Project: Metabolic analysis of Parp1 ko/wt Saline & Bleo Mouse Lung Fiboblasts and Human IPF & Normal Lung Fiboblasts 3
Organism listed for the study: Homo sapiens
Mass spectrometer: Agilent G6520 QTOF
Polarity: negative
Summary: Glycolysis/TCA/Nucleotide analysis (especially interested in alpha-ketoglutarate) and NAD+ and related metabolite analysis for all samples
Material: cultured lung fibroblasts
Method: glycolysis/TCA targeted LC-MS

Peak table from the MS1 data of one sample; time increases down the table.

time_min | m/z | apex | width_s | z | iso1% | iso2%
33.63 | 858.974 | 5.0e2 | 20 | - | - | -
33.66 | 330.916 | 1.1e3 | 39 | - | - | -
33.66 | 223.021 | 6.2e2 | 28 | - | - | -
33.66 | 347.011 | 5.1e2 | 31 | - | - | -
33.66 | 1005.005 | 4.8e2 | 13 | - | - | -
33.68 | 288.909 | 1.1e3 | 4 | - | - | -
33.68 | 715.977 | 5.5e2 | 23 | - | - | -
33.68 | 332.919 | 5.0e2 | 7 | - | - | -
33.70 | 177.040 | 6.9e2 | 32 | - | - | -
33.70 | 150.932 | 4.7e2 | 11 | - | - | -
33.71 | 180.999 | 4.8e2 | 13 | - | - | -
33.73 | 121.030 | 1.1e3 | 17 | - | - | -
33.73 | 1008.001 | 1.1e3 | 44 | 1 | 35 | -
33.75 | 325.013 | 7.1e2 | 22 | - | - | -
33.75 | 253.216 | 6.7e2 | 12 | - | - | -
33.76 | 269.244 | 7.1e2 | 38 | - | - | -
33.80 | 263.052 | 9.5e2 | 7 | - | - | -
33.80 | 796.020 | 8.7e2 | 55 | - | - | -
33.80 | 152.933 | 5.7e2 | 44 | - | - | -
33.80 | 469.943 | 5.2e2 | 11 | - | - | -
33.81 | 299.005 | 8.2e2 | 10 | - | - | -
33.81 | 171.100 | 8.1e2 | 5 | - | - | -
33.81 | 305.021 | 6.9e2 | 15 | - | - | -
33.81 | 187.100 | 5.1e2 | 8 | - | - | -
33.81 | 116.074 | 4.9e2 | 14 | - | - | -
33.81 | 1006.978 | 4.6e2 | 31 | - | - | -
33.83 | 332.913 | 5.5e2 | 9 | - | - | -
33.83 | 271.086 | 5.3e2 | 22 | - | - | -
33.84 | 248.041 | 1.2e3 | 64 | - | - | -
33.84 | 984.999 | 5.4e2 | 16 | - | - | -
33.84 | 271.155 | 5.3e2 | 11 | - | - | -
33.86 | 314.905 | 7.0e2 | 23 | - | - | -
33.86 | 257.924 | 5.7e2 | 58 | - | - | -
33.86 | 209.067 | 5.4e2 | 17 | - | - | -
33.86 | 449.098 | 5.4e2 | 42 | - | - | -
33.89 | 288.907 | 1.0e3 | 20 | - | - | -
33.89 | 173.955 | 6.8e2 | 14 | - | - | -
33.91 | 269.248 | 6.0e2 | 8 | - | - | -
33.93 | 780.026 | 9.1e2 | 68 | - | - | -
33.93 | 130.086 | 5.9e2 | 24 | - | - | -
33.93 | 709.940 | 5.2e2 | 47 | - | - | -
33.94 | 271.081 | 6.2e2 | 7 | - | - | -
33.94 | 1005.010 | 5.4e2 | 60 | - | - | -
33.94 | 332.918 | 5.4e2 | 11 | - | - | -
33.94 | 1080.005 | 5.0e2 | 37 | - | - | -
33.96 | 1006.976 | 5.8e2 | 19 | - | - | -
33.96 | 174.989 | 5.5e2 | 7 | - | - | -
33.96 | 151.048 | 5.3e2 | 19 | - | - | -
33.98 | 269.245 | 6.2e2 | 14 | - | - | -
33.99 | 176.989 | 9.2e2 | 46 | - | - | -
33.99 | 311.167 | 6.6e2 | 24 | - | - | -
33.99 | 249.976 | 5.7e2 | 15 | - | - | -
34.01 | 330.921 | 1.0e3 | 22 | - | - | -
34.01 | 286.104 | 5.5e2 | 15 | - | - | -
34.03 | 984.988 | 5.9e2 | 10 | - | - | -
34.03 | 593.975 | 5.4e2 | 27 | - | - | -
34.04 | 174.956 | 6.3e2 | 8 | - | - | -
34.06 | 234.923 | 5.8e2 | 9 | - | - | -
34.06 | 150.933 | 5.6e2 | 44 | - | - | -
34.06 | 272.884 | 5.4e2 | 10 | - | - | -
34.08 | 138.019 | 6.3e2 | 44 | - | - | -
34.08 | 152.933 | 5.2e2 | 16 | - | - | -
34.08 | 262.062 | 4.7e2 | 27 | - | - | -
34.09 | 209.069 | 6.9e2 | 27 | - | - | -
34.11 | 271.156 | 6.6e2 | 14 | - | - | -
34.11 | 249.972 | 5.2e2 | 13 | - | - | -
34.13 | 174.953 | 7.1e2 | 19 | - | - | -
34.13 | 305.018 | 6.6e2 | 24 | - | - | -
34.13 | 388.823 | 5.9e2 | 7 | - | - | -
34.14 | 248.045 | 1.1e3 | 5 | - | - | -
34.14 | 265.148 | 5.4e2 | 36 | - | - | -
34.14 | 250.040 | 5.0e2 | 10 | - | - | -
34.14 | 1177.238 | 4.8e2 | 19 | - | - | -
34.14 | 183.002 | 4.6e2 | 10 | - | - | -
34.16 | 263.051 | 9.3e2 | 50 | - | - | -
34.16 | 253.215 | 9.1e2 | 33 | - | - | -
34.16 | 225.076 | 5.9e2 | 14 | - | - | -
34.16 | 339.029 | 5.1e2 | 14 | - | - | -
34.16 | 259.923 | 4.9e2 | 8 | - | - | -
34.18 | 288.912 | 7.5e2 | 5 | - | - | -
34.18 | 325.185 | 4.9e2 | 7 | - | - | -
34.19 | 312.907 | 1.1e3 | 43 | - | - | -
34.19 | 176.987 | 9.0e2 | 24 | - | - | -
34.19 | 195.032 | 6.1e2 | 12 | - | - | -
34.19 | 608.101 | 5.3e2 | 27 | 2 | 51 | -
34.21 | 293.178 | 7.2e2 | 53 | - | - | -
34.23 | 271.082 | 5.4e2 | 15 | - | - | -
34.24 | 189.007 | 5.3e2 | 10 | - | - | -
34.26 | 248.041 | 1.1e3 | 15 | - | - | -
34.26 | 417.073 | 9.1e2 | 89 | - | - | -
34.26 | 357.927 | 7.4e2 | 25 | - | - | -
34.26 | 223.019 | 6.8e2 | 22 | - | - | -
34.28 | 897.018 | 6.8e2 | 95 | - | - | -
34.28 | 962.997 | 5.5e2 | 8 | - | - | -
34.28 | 154.999 | 5.4e2 | 22 | - | - | -
34.31 | 263.054 | 7.0e2 | 16 | - | - | -
34.31 | 352.858 | 4.6e2 | 6 | - | - | -
34.33 | 1010.023 | 5.1e2 | 31 | - | - | -
34.33 | 249.974 | 4.8e2 | 6 | - | - | -
34.34 | 435.087 | 9.1e2 | 9 | - | - | -
